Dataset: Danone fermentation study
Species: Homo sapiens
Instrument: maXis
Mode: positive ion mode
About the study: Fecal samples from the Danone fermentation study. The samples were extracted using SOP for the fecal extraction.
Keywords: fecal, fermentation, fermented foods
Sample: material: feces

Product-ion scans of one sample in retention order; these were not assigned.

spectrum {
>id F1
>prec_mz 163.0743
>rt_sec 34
Ion m/z	relative abundance [%]
163.0743	100
105.0310	32
77.0354	12
129.0320	11
117.9818	10
146.0774	9
120.0811	9
95.0506	8
98.9387	8
144.0786	7
122.0935	7
160.0716	7
}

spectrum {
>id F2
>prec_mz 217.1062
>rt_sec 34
Ion m/z	relative abundance [%]
217.1026	100
105.0352	14
215.0266	9
195.0558	7
129.1048	6
84.0824	5
125.0678	5
139.0738	5
181.0804	5
183.0209	5
160.9867	4
106.0353	4
195.0255	4
178.9967	4
196.9958	4
101.0679	4
133.0150	4
209.0733	4
172.9488	4
193.9850	3
136.9309	3
200.1301	3
191.0234	3
132.9918	3
}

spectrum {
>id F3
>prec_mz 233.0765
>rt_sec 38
Ion m/z	relative abundance [%]
233.0783	100
105.0336	14
209.0678	11
197.0172	5
108.9977	5
189.0446	4
132.1026	4
126.0903	3
218.0645	3
93.0199	3
131.9363	3
161.0985	3
179.0023	2
190.0854	2
215.0158	2
}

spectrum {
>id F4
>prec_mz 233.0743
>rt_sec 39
Ion m/z	relative abundance [%]
105.0337	100
209.0623	66
210.9341	66
203.1302	61
221.0861	61
160.9932	53
191.0231	52
215.0932	52
131.0351	48
190.1248	45
224.0417	44
121.1025	41
184.0976	41
226.1427	41
157.9989	38
169.0138	38
173.0414	38
214.1407	38
163.0788	36
118.9572	34
77.0382	33
150.0677	33
231.0854	31
151.0366	27
188.9217	27
215.0180	27
231.1685	27
132.0287	25
}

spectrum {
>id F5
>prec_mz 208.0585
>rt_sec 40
Ion m/z	relative abundance [%]
146.0597	100
162.0529	24
190.0505	18
197.0389	9
87.0406	9
125.9889	8
151.0766	7
149.0140	7
125.0430	6
127.0735	6
189.9312	6
198.0585	6
128.0479	5
184.0683	5
148.0363	5
156.0503	5
163.0752	5
148.1297	5
181.0949	5
146.0283	4
199.0435	4
147.0589	4
196.0261	4
}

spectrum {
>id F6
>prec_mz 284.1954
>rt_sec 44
Ion m/z	relative abundance [%]
284.1975	100
266.1864	41
248.1777	23
125.0729	17
107.0602	14
142.1003	13
191.0818	9
154.9422	8
255.0429	8
197.1198	7
200.0685	7
236.0922	7
218.0818	6
105.0304	6
124.0854	6
169.0493	6
267.1717	6
199.9155	5
267.1309	5
107.0870	5
152.9527	5
157.0789	5
108.0543	5
267.1542	4
183.1168	4
109.1058	4
156.0714	4
163.0474	4
}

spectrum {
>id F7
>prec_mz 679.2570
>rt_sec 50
Ion m/z	relative abundance [%]
365.1368	100
337.1034	49
366.1430	16
338.1061	9
}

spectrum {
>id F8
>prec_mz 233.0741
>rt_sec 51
Ion m/z	relative abundance [%]
233.0778	100
218.0740	15
209.0607	13
215.0224	11
160.9948	8
105.0332	7
158.9711	6
197.0149	5
186.0681	5
161.0296	5
168.9303	5
186.0973	5
202.9889	5
207.0479	4
102.9756	4
213.9878	4
185.0188	4
188.9232	4
170.0764	4
179.0004	3
117.9328	3
}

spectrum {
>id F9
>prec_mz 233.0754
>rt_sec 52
Ion m/z	relative abundance [%]
233.0774	100
105.0318	9
187.0117	7
192.9777	7
160.9965	6
215.0262	6
209.0747	6
210.1376	5
163.0773	4
186.0402	4
153.0673	4
97.0661	3
149.0167	3
181.0828	3
209.0272	3
197.0090	3
207.0249	3
160.9227	3
217.0296	3
163.0290	3
231.0502	2
}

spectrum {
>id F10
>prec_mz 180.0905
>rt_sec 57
Ion m/z	relative abundance [%]
180.0905	100
171.0852	51
151.0739	19
162.0809	17
168.0749	9
148.0706	8
83.0473	7
139.0079	7
133.0351	6
150.0612	6
153.0648	6
157.0149	6
118.0467	6
143.1045	6
173.0497	6
98.9843	6
135.1621	6
82.0190	5
149.0169	5
163.1282	5
171.0576	5
163.0816	5
85.0646	4
155.0421	4
157.9457	4
129.0220	4
}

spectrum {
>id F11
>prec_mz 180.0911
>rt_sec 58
Ion m/z	relative abundance [%]
171.0881	100
180.0886	33
118.0462	20
151.0689	17
162.0422	15
173.0485	14
125.0948	13
143.1015	11
166.0676	11
83.0499	10
153.0750	9
159.9693	9
161.0659	9
143.0163	8
131.0538	8
157.9729	8
144.0680	7
159.0285	6
167.0587	6
96.9977	6
126.1007	6
97.0996	5
152.0654	5
156.0109	5
124.0489	4
136.0758	4
}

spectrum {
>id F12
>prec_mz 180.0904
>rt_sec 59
Ion m/z	relative abundance [%]
180.0889	100
171.0849	83
168.9199	10
171.2010	10
125.0908	9
151.0770	8
119.0394	8
169.0567	8
107.0862	7
175.0245	7
134.9741	5
155.0367	5
157.9773	5
}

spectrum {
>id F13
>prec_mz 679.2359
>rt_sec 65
Ion m/z	relative abundance [%]
365.1346	100
337.1027	61
366.1388	15
338.1062	8
367.1497	5
}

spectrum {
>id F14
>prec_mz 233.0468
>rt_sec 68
Ion m/z	relative abundance [%]
209.0633	100
197.0096	39
215.0204	31
97.1061	30
186.0026	28
217.9981	23
101.0565	20
105.0325	20
77.0356	19
178.9982	19
139.0057	18
209.9951	18
171.9791	17
175.0352	16
193.0834	16
196.1302	16
170.9174	14
214.0337	13
}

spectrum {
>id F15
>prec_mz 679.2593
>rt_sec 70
Ion m/z	relative abundance [%]
365.1368	100
337.1054	53
366.1407	32
338.1075	9
}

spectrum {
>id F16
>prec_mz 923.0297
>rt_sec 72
Ion m/z	relative abundance [%]
789.9888	100
677.9758	59
321.9303	29
247.9324	27
565.9554	24
236.9601	18
250.9127	16
319.9298	16
791.0029	15
657.9662	15
433.9446	13
678.9594	12
453.9564	12
808.0066	12
234.9657	11
339.9383	11
431.9511	10
299.9214	8
675.9943	8
454.9367	8
920.7756	8
341.9319	8
543.9622	8
370.9761	7
474.9464	7
248.9220	7
433.8849	7
760.0957	7
}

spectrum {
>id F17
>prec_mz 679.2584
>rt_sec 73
Ion m/z	relative abundance [%]
365.1346	100
337.1035	65
366.1375	18
338.1032	6
367.1449	5
}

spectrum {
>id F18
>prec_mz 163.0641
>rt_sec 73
Ion m/z	relative abundance [%]
105.0333	100
106.9897	22
118.0248	21
119.0012	12
139.9876	12
105.0101	11
}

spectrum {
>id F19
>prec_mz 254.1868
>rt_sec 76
Ion m/z	relative abundance [%]
254.1877	100
236.1751	20
95.0583	19
112.0789	13
197.0112	12
140.0681	11
194.1354	9
218.9294	9
214.9971	9
237.1138	8
237.1782	8
237.1978	7
239.1329	7
183.0337	7
201.0353	7
165.0552	6
128.9511	6
163.0200	6
238.1786	6
231.0822	6
237.1492	6
232.9842	5
230.0067	5
}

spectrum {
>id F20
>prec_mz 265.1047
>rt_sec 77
Ion m/z	relative abundance [%]
265.1069	100
105.0325	21
178.0907	15
137.0968	12
221.0550	11
140.9514	10
253.7561	10
176.0235	9
174.1043	9
198.9659	9
227.0105	9
247.0476	9
223.9640	8
197.0083	6
230.9921	6
203.0928	6
222.9871	6
224.9876	6
}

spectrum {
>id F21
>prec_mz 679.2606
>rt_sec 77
Ion m/z	relative abundance [%]
365.1350	100
337.1033	51
366.1428	11
}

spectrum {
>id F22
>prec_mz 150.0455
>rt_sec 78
Ion m/z	relative abundance [%]
105.0328	100
106.0374	17
126.0418	8
127.0358	8
137.9841	8
88.0123	5
130.9981	5
126.9970	4
}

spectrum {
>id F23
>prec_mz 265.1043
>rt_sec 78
Ion m/z	relative abundance [%]
265.1053	100
181.0825	14
179.0095	12
203.0378	11
163.0509	10
223.1879	10
143.1154	9
223.1101	8
223.0569	8
118.0659	8
195.0505	8
76.0372	8
133.1038	8
105.0347	7
249.0453	7
187.0518	6
207.0609	6
263.1551	6
178.9584	6
205.0864	6
238.9179	6
84.9575	5
215.0240	5
259.0133	5
161.0638	5
190.9595	5
}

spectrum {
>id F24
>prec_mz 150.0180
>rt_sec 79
Ion m/z	relative abundance [%]
105.0342	100
99.0015	16
136.0400	15
122.0224	15
115.0278	14
146.0296	14
133.1041	13
128.0157	12
146.0142	12
}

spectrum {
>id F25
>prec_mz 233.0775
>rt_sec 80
Ion m/z	relative abundance [%]
233.0778	100
209.0675	13
218.0715	8
106.0384	7
160.9967	6
188.0667	6
86.0969	4
130.9995	4
163.0274	4
181.0360	4
144.9944	4
118.0474	4
191.0242	4
175.1511	3
215.1214	3
163.0743	3
146.0626	3
198.1134	3
105.0295	3
215.0211	3
}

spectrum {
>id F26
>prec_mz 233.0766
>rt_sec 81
Ion m/z	relative abundance [%]
233.0780	100
215.0206	13
102.0551	10
197.0125	9
105.0309	7
79.0666	7
207.2448	6
177.9617	5
220.9635	5
118.0667	5
209.0541	4
188.9142	4
227.0784	4
125.0485	4
106.0356	4
145.0628	3
201.0420	3
184.0286	3
160.9870	3
204.0121	3
198.9982	3
202.0882	3
103.0440	2
199.0799	2
}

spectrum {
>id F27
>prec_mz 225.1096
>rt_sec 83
Ion m/z	relative abundance [%]
225.1115	100
207.1047	17
117.0712	13
155.0669	10
165.0874	9
126.0561	9
199.0523	8
179.1047	8
182.9854	8
163.0722	7
188.1487	7
150.9825	7
161.9662	7
105.0296	7
129.0720	7
141.0562	7
195.9407	6
202.0191	6
221.0247	6
223.1002	5
202.9825	5
}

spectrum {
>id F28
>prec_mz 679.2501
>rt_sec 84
Ion m/z	relative abundance [%]
365.1353	100
337.1056	57
366.1378	29
338.1110	6
365.0877	5
}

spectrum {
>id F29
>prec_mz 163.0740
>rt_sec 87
Ion m/z	relative abundance [%]
163.0730	100
105.0322	45
105.0520	11
117.0362	10
117.0606	10
135.0427	6
150.9885	5
151.0346	5
}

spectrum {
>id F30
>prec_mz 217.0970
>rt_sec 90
Ion m/z	relative abundance [%]
144.0797	100
105.0305	55
215.0199	38
204.0547	29
197.0174	20
178.9963	14
183.1057	13
207.0411	9
105.0131	8
177.0434	8
198.0158	8
200.9293	7
184.1062	7
186.0341	7
195.0519	7
205.0544	7
128.0615	6
174.9872	6
157.1068	5
151.0484	5
165.0028	5
171.0931	5
174.1064	5
85.0387	5
}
